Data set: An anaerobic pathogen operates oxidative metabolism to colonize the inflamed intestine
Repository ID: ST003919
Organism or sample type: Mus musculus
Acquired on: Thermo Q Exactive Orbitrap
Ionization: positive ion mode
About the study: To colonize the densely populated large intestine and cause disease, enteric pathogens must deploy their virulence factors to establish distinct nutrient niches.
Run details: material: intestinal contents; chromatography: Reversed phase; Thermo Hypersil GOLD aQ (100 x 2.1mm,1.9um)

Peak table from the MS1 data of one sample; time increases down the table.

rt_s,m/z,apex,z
505,455.975,1.2e6,-
505,455.725,1.1e6,2
505,607.297,8.6e5,3
506,323.160,9.5e5,1
508,344.255,8.6e5,1
509,373.245,1.0e6,1
509,316.223,9.1e5,1
510,348.208,5.5e6,2
510,441.182,1.7e6,1
510,423.189,3.9e6,1
510,695.409,2.1e6,1
510,302.208,1.3e6,1
510,74.096,9.8e5,-
511,446.265,5.9e6,1
511,235.108,4.1e6,1
511,118.086,2.0e6,-
511,465.271,8.9e5,1
513,657.657,1.3e6,3
515,291.098,7.9e5,1
515,380.218,1.0e6,1
517,403.255,5.3e6,1
517,425.237,8.0e5,1
517,520.281,2.6e6,1
519,433.113,1.0e6,1
520,118.086,1.7e6,-
521,118.086,1.7e6,-
522,74.096,9.3e5,-
522,677.362,1.0e6,1
523,721.424,1.3e6,-
523,361.216,4.3e6,2
524,118.086,1.8e6,-
524,400.240,1.0e6,3
524,453.234,1.0e6,1
526,224.038,1.2e6,-
527,224.038,2.1e6,1
528,118.086,1.8e6,-
528,344.254,1.2e6,1
528,83.061,8.7e5,-
529,232.097,2.1e6,1
529,500.925,1.0e6,3
531,118.086,1.7e6,-
531,345.731,9.1e5,2
532,118.086,1.8e6,-
534,236.149,8.4e5,1
535,522.291,9.3e5,2
536,118.086,1.8e6,-
538,325.125,9.5e5,1
539,476.269,1.4e6,2
539,350.207,9.2e5,1
539,421.225,1.0e6,3
539,631.334,8.9e5,2
540,419.097,8.1e5,1
540,659.398,1.6e6,-
541,83.061,9.9e5,-
541,640.855,2.1e6,2
541,427.573,2.0e6,3
542,731.430,8.6e5,1
542,74.096,9.1e5,-
543,118.086,1.8e6,-
544,510.616,1.2e6,3
544,725.828,8.7e5,2
545,476.250,1.1e6,2
546,639.324,1.5e6,1
547,448.243,1.7e6,3
547,83.061,9.9e5,-
548,239.139,2.6e6,1
548,232.097,3.2e6,1
550,118.086,1.8e6,-
551,163.133,9.9e5,-
552,118.086,1.8e6,-
552,146.060,1.1e6,1
553,416.768,8.3e5,2
553,163.133,1.4e6,-
554,389.229,1.4e6,2
554,873.431,1.0e6,1
555,118.086,1.8e6,-
555,163.133,1.7e6,-
555,485.949,8.4e5,3
556,83.061,1.0e6,-
556,74.096,1.0e6,-
558,350.207,4.4e6,1
558,118.086,1.9e6,-
560,403.102,9.0e5,1
560,74.096,9.6e5,-
561,245.175,9.9e5,1
561,270.170,8.5e5,1
563,83.061,9.5e5,-
563,378.239,9.4e5,1
563,538.798,1.1e6,2
565,74.096,1.2e6,-
566,562.318,1.2e6,2
567,83.061,9.6e5,-
568,385.212,4.7e6,1
568,416.768,1.3e6,2
568,430.270,1.0e6,-
568,118.086,1.9e6,-
569,163.133,3.2e6,1
569,74.096,1.6e6,-
572,477.271,2.7e6,1
572,366.155,2.0e6,1
574,74.096,1.0e6,-
574,83.061,1.0e6,-
575,403.103,8.1e6,1
575,241.144,1.3e6,1
579,163.133,1.2e6,-
581,243.088,2.7e6,1
582,465.235,1.2e6,1
582,83.061,1.0e6,-
582,488.285,1.3e6,2
582,234.149,1.4e6,1
582,163.133,9.3e5,-
583,74.096,9.5e5,-
583,519.768,1.0e6,2
584,283.111,2.4e6,1
584,118.086,1.9e6,-
584,458.232,1.8e6,1
584,435.156,3.3e6,1
584,83.061,9.9e5,-
585,74.096,1.1e6,-
585,83.061,1.0e6,-
586,693.385,1.5e6,2
587,225.112,8.0e5,1
589,83.061,9.4e5,-
590,559.965,1.2e6,3
590,513.300,1.6e6,1
590,83.061,8.9e5,-
592,83.061,9.9e5,-
593,536.290,9.0e5,2
593,576.282,8.8e5,3
593,118.086,1.9e6,-
594,118.086,1.9e6,-
594,484.281,2.8e6,1
594,517.279,1.4e6,1
595,467.250,1.5e6,1
596,74.096,1.3e6,-
597,289.165,2.6e6,1
597,334.222,1.1e6,1
597,306.191,2.5e6,1
597,311.146,2.3e6,1
597,83.061,9.6e5,-
598,520.311,8.3e5,2
600,568.322,8.5e5,2
601,293.042,1.1e6,1
602,118.086,2.0e6,-
603,700.357,1.0e6,2
603,83.061,9.9e5,-
605,83.061,1.0e6,-
606,118.086,1.8e6,-
609,608.825,1.2e6,2
609,676.857,8.6e5,2
612,118.086,1.9e6,-
612,549.321,2.2e6,1
614,234.149,1.8e6,1
615,118.086,2.0e6,-
616,83.061,9.8e5,-
617,324.217,9.5e5,1
619,118.086,1.9e6,-
619,83.061,8.8e5,-
620,576.808,1.0e6,2
620,360.155,9.8e5,1
620,118.086,1.9e6,-
621,616.819,1.2e6,2
623,685.413,1.0e6,1
623,83.061,9.7e5,-
624,74.096,1.2e6,1
625,118.086,1.8e6,-
627,762.907,8.3e5,2
628,83.061,1.0e6,-
630,492.774,1.1e6,2
630,74.096,1.3e6,-
630,83.061,1.1e6,-
630,169.086,9.7e5,-
630,267.120,5.3e6,-
631,118.086,2.1e6,-
631,171.149,1.4e6,-
632,267.120,6.3e6,1
632,245.138,3.1e6,1
632,511.252,9.8e5,1
632,181.122,9.5e5,1
632,262.165,7.1e6,1
632,642.869,1.8e6,2
632,209.117,1.6e6,1
632,169.086,1.4e6,-
632,290.196,3.0e6,-
632,171.149,1.6e6,1
632,548.344,1.2e6,1
632,83.061,1.1e6,-
637,83.061,1.1e6,-
637,611.267,1.4e6,1
638,532.294,1.3e6,1
638,260.149,2.0e6,1
638,83.061,1.1e6,-
638,288.181,9.7e5,1
639,118.086,1.9e6,-
639,74.096,9.9e5,-
640,83.061,1.0e6,-
641,83.061,1.2e6,-
641,74.096,1.2e6,-
642,118.086,2.0e6,-
643,349.179,2.0e6,1
